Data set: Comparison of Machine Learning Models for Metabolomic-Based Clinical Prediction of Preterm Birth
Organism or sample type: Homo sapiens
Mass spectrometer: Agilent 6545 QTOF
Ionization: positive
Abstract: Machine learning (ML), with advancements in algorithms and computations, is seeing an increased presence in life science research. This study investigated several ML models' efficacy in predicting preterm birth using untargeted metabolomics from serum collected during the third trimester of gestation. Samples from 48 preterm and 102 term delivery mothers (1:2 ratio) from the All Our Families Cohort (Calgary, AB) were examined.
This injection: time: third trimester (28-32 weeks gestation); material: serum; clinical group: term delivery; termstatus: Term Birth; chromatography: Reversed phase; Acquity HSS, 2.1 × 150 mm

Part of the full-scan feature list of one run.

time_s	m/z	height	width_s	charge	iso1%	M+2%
442	239.127	9.3e3	4	-	-	-
442	395.204	3.1e5	4	1	18	2
443	390.248	1.4e4	3	1	17	2
444	227.126	1.3e5	3	1	7	1
444	332.182	7.3e3	3	1	16	-
446	241.141	8.0e4	5	1	8	1
446	347.209	3.4e5	4	2	33	-
446	238.133	2.4e5	5	2	21	-
446	521.263	9.0e4	4	1	17	2
446	303.111	5.4e4	6	1	10	2
446	201.148	4.0e4	4	1	9	1
446	490.221	3.6e4	4	1	22	3
446	219.159	1.5e4	4	1	9	-
446	538.252	1.4e4	4	1	19	4
446	246.118	1.1e4	4	2	22	-
446	320.101	1.0e4	5	1	11	-
447	461.268	8.6e3	4	-	-	-
447	127.112	8.8e3	8	-	-	-
449	131.001	9.0e3	9	-	-	-
449	149.570	2.7e4	9	1	2	3
451	237.145	2.1e4	3	-	-	-
451	251.124	7.6e3	10	1	11	-
451	283.151	1.6e4	3	1	12	-
453	337.161	1.1e4	4	1	13	-
454	407.203	4.8e4	3	1	16	-
456	158.153	1.2e4	3	1	10	-
456	214.120	1.1e5	4	1	10	1
457	192.139	1.6e5	4	1	9	-
458	207.135	8.5e3	4	1	14	-
459	421.182	1.5e4	3	1	16	-
461	307.150	7.2e3	4	1	13	-
462	355.208	9.2e3	6	1	17	2
462	343.295	4.1e4	3	1	14	2
463	365.276	1.3e4	3	1	17	-
463	228.196	1.4e4	7	1	12	-
464	250.177	1.3e5	8	1	9	1
465	311.182	1.7e4	3	1	14	2
466	451.229	1.4e4	3	1	17	3
466	351.177	1.3e4	4	1	16	-
466	365.168	8.7e3	3	1	12	-
468	255.167	9.3e3	4	1	11	-
469	230.248	4.4e4	4	1	10	1
469	228.269	1.0e5	5	1	10	-
471	158.154	6.1e4	3	1	7	1
475	207.135	1.7e4	3	1	9	-
475	403.265	8.3e3	11	1	18	4
478	149.514	2.9e4	4	-	-	-
478	170.027	1.8e4	4	2	18	-
478	241.029	1.6e4	4	1	10	3
479	292.187	1.1e4	4	1	12	-
480	407.204	2.9e5	4	1	18	2
480	225.196	1.7e4	3	1	10	-
480	385.221	9.1e3	3	1	15	4
481	271.187	4.7e4	4	1	11	1
487	407.203	1.4e5	4	1	17	2
487	178.123	1.2e4	4	1	11	-
487	221.151	8.1e3	4	1	14	-
488	255.156	5.0e4	4	1	9	-
491	299.182	2.9e4	4	1	10	-
493	263.161	7.6e3	5	1	13	-
495	309.130	1.1e4	4	1	13	-
495	343.208	1.6e4	3	1	12	-
495	220.133	1.8e5	3	1	9	1
495	174.128	6.2e4	4	1	9	-
496	409.162	1.2e5	4	1	18	2
497	405.187	9.1e3	4	1	18	-
498	325.197	2.2e4	3	1	13	2
500	172.170	3.0e4	3	1	8	-
500	198.185	7.9e3	3	1	12	-
501	309.130	7.9e3	4	-	-	-
503	311.146	2.7e4	6	1	11	2
503	391.209	4.3e5	3	1	18	2
503	386.253	1.9e4	3	1	18	3
503	369.226	1.4e4	3	1	16	2
503	351.215	1.1e4	3	1	20	-
503	759.427	8.9e3	2	1	36	8
505	367.172	1.4e4	4	1	14	-
505	177.055	3.1e4	4	1	8	-
505	223.096	1.9e4	4	1	10	-
505	151.538	9.2e3	4	2	16	-
505	245.079	3.2e5	4	1	10	1
505	149.023	9.1e4	4	1	6	-
506	299.182	7.6e3	4	1	12	-
507	437.225	8.5e3	3	1	15	-
508	437.192	8.4e3	3	1	19	4
510	461.307	8.0e3	10	1	20	-
511	363.177	1.8e4	4	1	13	-
513	409.219	2.6e4	3	1	14	2
513	222.149	2.1e5	4	1	10	1
513	306.203	1.7e4	3	1	13	2
513	176.143	1.3e4	4	1	12	-
515	221.151	7.5e3	4	-	-	-
516	437.193	5.6e4	3	1	17	3
516	417.281	8.8e3	9	1	19	3
517	323.146	1.1e4	4	1	14	-
517	395.203	1.7e4	3	1	16	3
517	347.182	1.5e4	4	1	14	-
518	333.166	3.2e4	3	1	13	-
520	317.135	7.4e3	3	1	16	-
521	277.177	2.6e4	5	1	10	-
